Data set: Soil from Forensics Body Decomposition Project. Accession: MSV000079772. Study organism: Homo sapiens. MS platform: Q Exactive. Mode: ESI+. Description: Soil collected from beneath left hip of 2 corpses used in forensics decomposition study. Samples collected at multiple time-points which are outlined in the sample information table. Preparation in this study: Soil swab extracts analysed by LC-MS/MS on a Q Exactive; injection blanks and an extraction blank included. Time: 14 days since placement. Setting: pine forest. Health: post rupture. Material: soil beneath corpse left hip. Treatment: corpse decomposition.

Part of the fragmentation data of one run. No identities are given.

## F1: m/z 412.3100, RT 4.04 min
226.1799;10000
227.1832;1760
228.1958;1482
277.2159;411
284.1853;798

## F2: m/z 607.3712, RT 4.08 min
81.0717;668
83.0874;390
93.0717;425
95.0622;464
95.0874;729
109.1030;406
110.0731;2800
114.0680;503
125.0979;452
133.1013;391
156.0768;1718
293.2105;406
420.2854;3672
421.2899;1215
452.2700;428
462.2967;497
466.2904;8252
467.2946;2681
468.2999;404
534.2808;3274
535.2836;1236
607.3679;10000

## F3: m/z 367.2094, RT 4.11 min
79.0548;4879
81.0704;8442
83.0860;4922
93.0703;7247
95.0860;8840
99.0808;4545
100.1124;4379
105.0702;5173
107.0858;6247
109.1015;6147
111.0807;4693
121.1013;5476
125.0977;5701
133.1012;5597
167.0679;6792
182.1904;5359
229.0745;5693
275.2001;4413
277.2163;5481
293.1356;5619
332.2218;9316
350.2339;10000

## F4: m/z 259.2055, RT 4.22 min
81.0704;2947
91.0556;2341
95.0859;2496
105.0702;4683
117.0701;3408
119.0857;2961
121.1013;2588
131.0855;5024
133.1011;3542
143.0855;2554
145.1011;3206
147.1167;4849
157.1011;2285
159.1167;5674
161.1324;2251
173.1323;3210
175.1481;2551
185.1351;2341
199.1478;2115
213.1637;2476
241.1989;4255
259.2095;10000

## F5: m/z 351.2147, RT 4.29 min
79.0547;131
81.0705;222
91.0547;118
93.0704;177
95.0860;215
97.1026;114
105.0702;143
107.0859;184
109.1015;134
119.0858;123
121.1013;126
125.0963;203
131.0856;112
133.1028;110
264.1998;132
275.2003;133
281.2217;178
317.2107;210
333.1769;175
333.2108;277
334.2084;141
351.2143;10000

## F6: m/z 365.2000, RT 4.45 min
79.0548;5927
81.0704;9102
88.1126;6914
91.0546;5000
93.0703;7604
95.0859;8888
99.0808;5895
105.0702;5901
107.0870;6302
109.1015;7449
119.0857;5606
121.1013;6332
125.0962;5187
133.1013;5253
151.1117;5131
195.0991;6534
250.1469;9370
302.2113;6002
320.2214;6147
321.1724;4952
330.2071;7432
348.2174;10000

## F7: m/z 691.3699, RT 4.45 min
321.1732;330
347.1519;466
349.1985;301
365.1628;5264
366.1663;1125
383.1738;10000
384.1770;2135
691.3679;735

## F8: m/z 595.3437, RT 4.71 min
114.0664;838
123.0054;479
179.1041;660
195.0991;1338
204.1121;478
207.0990;1962
209.1147;3792
210.1180;435
212.0663;582
221.1145;533
251.1250;2129
252.1287;375
267.1201;905
281.1356;10000
282.1390;1500
283.1127;580
293.2092;513
335.2187;821
351.2144;2026
352.2173;481
353.2290;745
595.3392;1713

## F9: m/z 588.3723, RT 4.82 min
79.0557;3577
81.0714;5903
83.0871;3621
91.0558;2766
93.0715;5342
95.0871;5610
97.1028;5630
105.0715;3091
107.0872;4644
109.1029;4817
119.0873;3438
121.1030;3748
125.0979;7061
133.1031;3853
135.1187;3318
147.1189;2878
151.1140;3835
163.1142;3362
189.1151;3967
277.2159;10000
293.2165;6553
295.2266;2759

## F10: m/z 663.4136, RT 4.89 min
213.0795;736
229.0745;1945
231.0901;559
243.0900;464
247.0849;783
251.0948;895
255.0899;1985
267.0898;1807
269.1057;5054
270.1089;733
273.1006;855
285.1005;3037
286.1036;483
287.1162;1113
333.1719;1187
335.2195;1533
351.1817;5142
352.1838;1057
353.1989;546
369.1944;10000
370.1977;2090
663.4142;3074

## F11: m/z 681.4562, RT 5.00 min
81.0704;337
95.0860;316
109.1014;323
195.0990;10000
196.1025;1068
209.1147;723
234.1224;2438
235.1267;400
251.1251;5259
252.1286;776
281.1352;346
293.2098;388
335.2187;433
351.2141;2131
352.2169;569
353.2294;3589
354.2325;848
681.4563;854

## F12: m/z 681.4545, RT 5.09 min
179.1042;404
195.0990;1849
196.1030;310
209.1147;1398
221.1145;379
234.1224;865
251.1250;2316
252.1289;389
281.1355;10000
282.1389;1598
293.2092;317
334.2103;340
335.2181;585
351.2138;1698
352.2166;458
353.2293;3083
354.2326;624
681.4570;409

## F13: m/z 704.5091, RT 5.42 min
81.0685;374
95.0838;388
109.0993;400
152.0295;313
170.0422;414
277.2159;408
319.2240;7275
320.2271;1616
408.2716;10000
409.2749;2598

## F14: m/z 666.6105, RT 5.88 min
153.0032;1122
155.0189;2194
171.0138;10000
172.0136;1031
391.3053;1666
392.3076;555
407.3006;303
643.5867;1104
644.5896;715

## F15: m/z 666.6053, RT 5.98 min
153.0032;1174
155.0189;2109
171.0138;10000
172.0134;1005
391.3054;1643
392.3077;532
407.3006;305
643.5874;1060
644.5894;703

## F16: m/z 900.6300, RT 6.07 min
91.0579;1014
147.1200;1696
197.0144;885
213.0064;1329
214.9856;1409
229.0013;4817
232.9963;844
240.9838;764
247.0116;1149
254.9628;1273
254.9986;1001
267.0894;1118
281.1060;1298
283.0839;810
325.0776;1345
339.0991;794
409.1714;853
433.2981;10000
434.2999;3208
509.2950;911
579.3767;1232
580.3765;861

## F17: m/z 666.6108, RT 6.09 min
153.0032;1197
155.0189;2200
171.0138;10000
172.0136;1114
391.3053;1605
392.3074;590
407.3009;305
643.5872;1141
644.5897;675

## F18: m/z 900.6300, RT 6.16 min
91.0580;1143
147.1200;2047
213.0065;1198
214.9859;1686
229.0013;5127
240.9829;807
247.0117;1469
254.9668;1552
254.9991;800
267.0902;1006
281.1049;1354
283.0886;797
297.1054;712
325.0769;1327
339.0990;739
409.1704;1019
433.2981;10000
434.3003;3909
435.3004;716
509.2954;876
577.3972;745
579.3752;1332

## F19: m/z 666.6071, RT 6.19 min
153.0033;1083
155.0189;2126
171.0138;10000
172.0135;1021
173.0110;305
391.3055;1414
392.3074;438
643.5873;963
644.5897;709

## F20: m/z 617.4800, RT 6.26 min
81.0704;336
83.0869;213
93.0710;86
95.0869;378
97.1024;170
109.1025;235
121.1024;89
185.0832;178
195.1017;172
213.1143;97
221.1172;89
227.1312;86
229.0047;248
317.2142;189
334.2453;205
335.2192;1277
335.2564;172
336.2274;278
352.2593;97
455.3448;224
600.4775;182
617.4742;10000

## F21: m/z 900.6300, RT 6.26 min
91.0578;1190
147.1218;1677
197.0145;749
213.0063;1530
214.9855;1583
229.0013;5034
230.0052;952
240.9873;712
247.0123;1292
254.9630;1231
254.9987;1147
267.0891;1126
281.1051;1522
283.0840;1071
325.0767;1633
339.0988;741
409.1722;1099
433.2979;10000
434.2995;3545
509.2962;952
579.3734;1132
580.3760;735

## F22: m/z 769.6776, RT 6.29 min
197.0115;1558
198.9907;1351
210.9944;363
213.0063;3025
214.0073;540
214.9855;3870
215.9891;630
217.0047;349
228.9799;595
229.0012;10000
230.0014;1708
230.9836;743
231.0016;382
232.9962;2235
247.0117;2834
248.0157;481
248.9951;826
281.1093;458
283.0891;368
435.2855;356
447.3552;514
769.6744;5645

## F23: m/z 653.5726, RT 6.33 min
83.0868;254
95.0869;345
151.0264;263
153.0054;660
155.0189;936
167.0213;1187
169.0345;1960
171.0138;4121
172.0162;372
185.0295;6851
186.0327;905
653.5714;10000

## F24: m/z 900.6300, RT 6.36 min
91.0579;1322
147.1198;1595
197.0118;906
213.0063;1560
214.9854;1810
229.0012;5630
230.0011;844
233.0001;997
240.9830;1030
247.0114;1437
254.9626;1475
254.9984;1051
267.0895;1318
281.1051;1348
283.0887;776
299.0847;817
325.0768;1366
409.1708;1110
433.2978;10000
434.2997;3552
509.2958;1121
579.3757;1575

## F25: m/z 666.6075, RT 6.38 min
153.0032;1161
155.0189;2023
171.0138;10000
172.0162;1049
173.0134;318
391.3054;1617
392.3075;547
407.3004;310
643.5871;1196
644.5896;751

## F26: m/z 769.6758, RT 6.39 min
197.0116;1383
198.9909;1126
213.0063;3303
214.0110;531
214.9855;4204
215.9891;779
229.0012;10000
230.0012;1842
230.9836;632
231.0019;365
232.9960;2203
247.0117;2961
248.0161;500
248.9903;718
267.0933;323
281.1047;529
435.2813;525
447.3542;471
769.6742;6548

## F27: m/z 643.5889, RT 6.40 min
81.0711;1515
83.0868;1440
85.1018;3992
89.0611;2275
95.0871;2378
97.1026;1509
98.9846;10000
99.1178;589
109.1022;912
121.1027;502
125.0976;570
133.0872;729
155.0208;2074
171.0137;7944
172.0156;1113
194.9278;3665
277.2206;547
391.3135;1995
392.3138;638
447.3503;586
481.4340;533
625.6000;540

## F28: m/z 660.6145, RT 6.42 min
136.0617;672
153.0032;1570
155.0189;2030
171.0138;10000
172.0163;1030
173.0135;331
391.3055;1741
392.3073;551
643.5873;3000
644.5896;2035
645.5893;475

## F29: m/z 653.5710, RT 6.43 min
81.0712;312
95.0859;431
151.0258;258
153.0035;834
155.0189;1327
167.0189;1544
169.0346;2402
171.0138;4932
172.0163;504
185.0294;8398
186.0329;1014
207.0889;266
653.5711;10000

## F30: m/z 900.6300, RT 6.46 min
91.0579;834
147.1198;1897
197.0116;970
213.0096;1417
214.9855;1937
229.0013;5762
230.0020;803
232.9965;910
240.9833;902
247.0118;1570
254.9626;1398
254.9988;916
267.0899;955
281.1044;1385
283.0893;750
325.0772;1343
409.1715;824
433.2980;10000
434.2996;3855
509.2960;907
579.3751;1232
580.3777;792
